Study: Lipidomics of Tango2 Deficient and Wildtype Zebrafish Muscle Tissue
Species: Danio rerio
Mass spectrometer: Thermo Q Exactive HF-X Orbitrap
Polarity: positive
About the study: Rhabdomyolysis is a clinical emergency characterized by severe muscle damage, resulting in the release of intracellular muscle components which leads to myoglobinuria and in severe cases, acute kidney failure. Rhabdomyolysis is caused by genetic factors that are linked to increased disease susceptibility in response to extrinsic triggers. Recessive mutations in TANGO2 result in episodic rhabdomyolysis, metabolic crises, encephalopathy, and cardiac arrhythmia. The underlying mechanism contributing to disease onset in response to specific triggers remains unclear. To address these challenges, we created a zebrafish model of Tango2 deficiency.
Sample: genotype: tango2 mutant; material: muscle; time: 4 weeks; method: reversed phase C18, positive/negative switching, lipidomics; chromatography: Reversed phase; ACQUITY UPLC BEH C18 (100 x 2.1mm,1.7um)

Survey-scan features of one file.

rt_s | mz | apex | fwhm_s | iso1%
736 | 638.608 | 7.3e5 | 10 | -
737 | 827.701 | 5.6e6 | 13 | 48
737 | 766.657 | 5.1e6 | 7 | 53
739 | 647.562 | 6.3e6 | 6 | 41
739 | 604.604 | 1.7e6 | 7 | -
739 | 407.316 | 1.5e6 | 6 | -
739 | 871.575 | 1.0e6 | 6 | -
739 | 1264.121 | 5.9e5 | 10 | 102
740 | 815.702 | 9.3e6 | 7 | 55
740 | 605.551 | 6.9e6 | 8 | 48
740 | 789.622 | 6.0e6 | 7 | -
740 | 784.667 | 4.4e6 | 8 | 48
740 | 945.810 | 3.4e6 | 6 | 51
740 | 511.400 | 1.9e6 | 7 | -
740 | 773.653 | 1.6e6 | 8 | -
740 | 929.838 | 1.3e6 | 6 | -
740 | 673.576 | 1.0e6 | 6 | -
740 | 805.597 | 1.0e6 | 8 | -
740 | 940.851 | 7.8e5 | 10 | -
740 | 725.717 | 6.2e5 | 7 | -
740 | 339.346 | 6.1e5 | 56 | -
740 | 785.736 | 5.7e5 | 7 | -
741 | 684.651 | 8.4e6 | 13 | 43
741 | 946.727 | 8.1e6 | 8 | 58
741 | 868.685 | 7.0e6 | 14 | 56
741 | 666.640 | 5.9e6 | 13 | 48
741 | 972.743 | 4.3e6 | 7 | 60
741 | 852.713 | 4.1e6 | 13 | 52
741 | 846.705 | 4.0e6 | 11 | 53
741 | 944.711 | 1.9e6 | 5 | -
741 | 884.661 | 1.2e6 | 10 | 59
741 | 882.694 | 6.7e5 | 7 | -
741 | 781.782 | 6.0e5 | 11 | -
741 | 642.568 | 4.7e5 | 15 | -
743 | 789.685 | 6.8e6 | 7 | 51
743 | 705.501 | 2.1e6 | 14 | 45
743 | 225.043 | 1.6e6 | 8 | -
743 | 281.051 | 1.5e6 | 8 | -
743 | 299.062 | 1.3e6 | 8 | -
743 | 341.109 | 1.3e6 | 8 | -
743 | 770.652 | 1.3e6 | 31 | -
743 | 829.706 | 8.8e5 | 15 | -
743 | 834.666 | 8.2e5 | 15 | -
743 | 750.560 | 4.7e5 | 22 | -
744 | 918.696 | 9.2e6 | 7 | 60
744 | 309.327 | 6.8e6 | 8 | 20
744 | 615.581 | 6.4e6 | 7 | 41
744 | 599.607 | 4.1e6 | 8 | 38
744 | 833.712 | 3.5e6 | 11 | 60
744 | 648.627 | 3.4e6 | 8 | 37
744 | 622.614 | 1.6e6 | 7 | -
744 | 694.720 | 1.5e6 | 7 | -
744 | 327.337 | 1.5e6 | 8 | -
744 | 672.648 | 1.4e6 | 7 | 46
744 | 596.601 | 1.4e6 | 11 | -
744 | 759.759 | 1.1e6 | 10 | 57
744 | 688.620 | 9.8e5 | 6 | -
744 | 631.563 | 9.8e5 | 21 | -
746 | 640.625 | 3.5e6 | 7 | 51
746 | 646.634 | 3.3e6 | 21 | -
746 | 741.749 | 8.4e5 | 24 | 62
747 | 947.913 | 8.6e6 | 8 | 62
747 | 1022.759 | 4.5e6 | 10 | 59
747 | 691.588 | 4.2e6 | 6 | 44
747 | 856.680 | 4.1e6 | 15 | 55
747 | 823.668 | 2.7e6 | 7 | 67
747 | 796.667 | 2.7e6 | 6 | 42
747 | 949.870 | 2.5e6 | 8 | 83
747 | 678.641 | 2.1e6 | 7 | 53
747 | 989.864 | 2.0e6 | 7 | 66
747 | 807.693 | 2.0e6 | 7 | 48
747 | 836.661 | 2.0e6 | 7 | 54
747 | 1054.989 | 1.2e6 | 7 | 82
747 | 820.688 | 9.4e5 | 7 | -
747 | 634.614 | 9.0e5 | 11 | -
747 | 1005.969 | 8.3e5 | 47 | -
747 | 664.646 | 7.1e5 | 56 | -
747 | 616.607 | 6.5e5 | 11 | -
747 | 415.037 | 5.5e5 | 78 | -
747 | 542.887 | 4.7e5 | 76 | -
748 | 384.326 | 7.9e6 | 401 | -
748 | 906.261 | 3.7e6 | 8 | 89
748 | 1025.936 | 3.3e6 | 7 | 87
748 | 1068.999 | 2.5e6 | 11 | 74
748 | 973.889 | 1.2e6 | 7 | 58
748 | 401.354 | 5.7e5 | 62 | -
748 | 1005.857 | 5.7e5 | 76 | -
748 | 1011.918 | 5.7e5 | 8 | -
748 | 359.029 | 5.6e5 | 24 | -
748 | 785.775 | 4.8e5 | 35 | -
748 | 806.690 | 4.7e5 | 10 | -
750 | 590.588 | 2.7e6 | 7 | 43
750 | 614.607 | 1.5e6 | 10 | -
750 | 630.577 | 7.8e5 | 10 | -
751 | 860.677 | 6.9e6 | 7 | 59
751 | 579.536 | 6.3e6 | 11 | 44
751 | 865.633 | 1.9e6 | 8 | 60
751 | 595.473 | 1.7e6 | 7 | -
751 | 881.607 | 1.0e6 | 8 | -
751 | 906.696 | 9.5e5 | 6 | -
751 | 916.709 | 6.4e5 | 25 | -
753 | 689.718 | 3.1e6 | 8 | 43
753 | 647.460 | 3.1e6 | 11 | 49
753 | 891.649 | 2.5e6 | 7 | 60
753 | 603.558 | 1.9e6 | 10 | 39
753 | 593.458 | 1.4e6 | 7 | -
753 | 907.622 | 1.3e6 | 7 | -
753 | 741.711 | 1.1e6 | 8 | -
753 | 652.624 | 8.3e5 | 14 | -
753 | 367.321 | 8.0e5 | 7 | -
753 | 620.597 | 6.6e5 | 6 | -
754 | 656.584 | 6.4e6 | 13 | 49
754 | 439.379 | 5.6e6 | 8 | 31
754 | 645.543 | 4.9e6 | 8 | 40
754 | 619.528 | 4.2e6 | 10 | 39
754 | 341.305 | 3.7e6 | 8 | -
754 | 606.555 | 2.9e6 | 13 | -
754 | 339.290 | 2.4e6 | 8 | -
754 | 640.588 | 2.3e6 | 8 | 34
754 | 629.572 | 1.9e6 | 8 | -
754 | 847.729 | 1.8e6 | 7 | 60
754 | 995.910 | 1.2e6 | 7 | -
754 | 677.513 | 1.0e6 | 10 | -
754 | 218.859 | 8.6e5 | 27 | -
754 | 614.573 | 8.4e5 | 5 | -
754 | 635.502 | 5.9e5 | 7 | -
754 | 647.424 | 5.7e5 | 36 | -
755 | 661.540 | 3.4e6 | 11 | 41
755 | 780.672 | 2.1e6 | 8 | 51
755 | 467.410 | 1.3e6 | 13 | -
755 | 387.290 | 1.1e6 | 6 | -
755 | 618.619 | 9.4e5 | 10 | -
755 | 648.652 | 8.9e5 | 10 | -
755 | 805.700 | 8.9e5 | 10 | -
755 | 419.316 | 5.6e5 | 54 | -
755 | 695.645 | 5.5e5 | 23 | -
755 | 904.695 | 4.7e5 | 8 | -
757 | 495.441 | 1.8e6 | 11 | 26
757 | 894.695 | 1.6e6 | 7 | -
757 | 866.663 | 1.0e6 | 10 | 73
757 | 712.609 | 6.3e5 | 8 | -
757 | 902.819 | 5.3e5 | 25 | -
757 | 839.822 | 4.9e5 | 7 | -
757 | 1042.980 | 4.9e5 | 18 | 88
757 | 486.824 | 4.6e5 | 33 | -
758 | 698.667 | 9.1e6 | 7 | 45
758 | 882.702 | 5.6e6 | 7 | 57
758 | 896.712 | 4.6e6 | 10 | 54
758 | 680.657 | 4.6e6 | 7 | -
758 | 866.729 | 3.5e6 | 7 | 48
758 | 876.700 | 5.2e5 | 7 | -
760 | 860.720 | 3.9e6 | 7 | 56
760 | 803.702 | 3.7e6 | 7 | -
760 | 697.661 | 1.5e6 | 7 | -
761 | 768.673 | 1.7e6 | 13 | 47
761 | 773.625 | 1.0e6 | 8 | -
761 | 593.553 | 9.1e5 | 24 | -
761 | 686.662 | 7.7e5 | 10 | -
761 | 947.775 | 6.2e5 | 7 | -
761 | 922.722 | 5.8e5 | 10 | -
761 | 754.657 | 5.2e5 | 10 | -
762 | 654.639 | 8.9e6 | 7 | 46
762 | 692.657 | 4.1e6 | 7 | 45
762 | 670.609 | 3.1e6 | 7 | -
762 | 648.628 | 3.0e6 | 7 | 46
762 | 662.647 | 1.9e6 | 8 | -
762 | 636.630 | 1.6e6 | 14 | 47
762 | 716.675 | 1.5e6 | 7 | -
762 | 612.609 | 1.3e6 | 6 | -
762 | 610.614 | 1.0e6 | 6 | -
762 | 495.406 | 9.1e5 | 10 | -
762 | 1727.465 | 7.3e5 | 62 | -
762 | 841.634 | 7.2e5 | 14 | -
764 | 862.693 | 7.2e6 | 7 | 65
764 | 810.684 | 6.2e6 | 7 | 57
764 | 837.683 | 5.0e6 | 7 | 49
764 | 912.709 | 4.8e6 | 7 | 72
764 | 850.676 | 4.4e6 | 7 | 55
764 | 821.709 | 3.2e6 | 7 | 48
764 | 834.702 | 2.6e6 | 7 | 48
764 | 867.649 | 2.3e6 | 7 | 59
764 | 732.649 | 1.7e6 | 7 | -
764 | 567.442 | 1.3e6 | 6 | -
764 | 828.693 | 1.3e6 | 7 | -
764 | 883.624 | 1.0e6 | 6 | -
764 | 660.649 | 8.4e5 | 10 | -
764 | 841.798 | 6.1e5 | 7 | -
764 | 918.719 | 5.1e5 | 6 | -
765 | 264.269 | 2.4e6 | 11 | 25
765 | 771.796 | 1.2e6 | 8 | 51
765 | 799.791 | 1.1e6 | 22 | 59
765 | 802.632 | 9.0e5 | 6 | -
767 | 628.623 | 6.0e6 | 6 | 44
767 | 644.596 | 3.1e6 | 6 | -
767 | 920.712 | 2.5e6 | 7 | -
767 | 878.817 | 2.3e6 | 7 | 57
767 | 622.613 | 1.4e6 | 7 | -
767 | 586.593 | 1.4e6 | 6 | -
767 | 803.639 | 1.2e6 | 6 | 61
767 | 948.737 | 1.2e6 | 7 | -
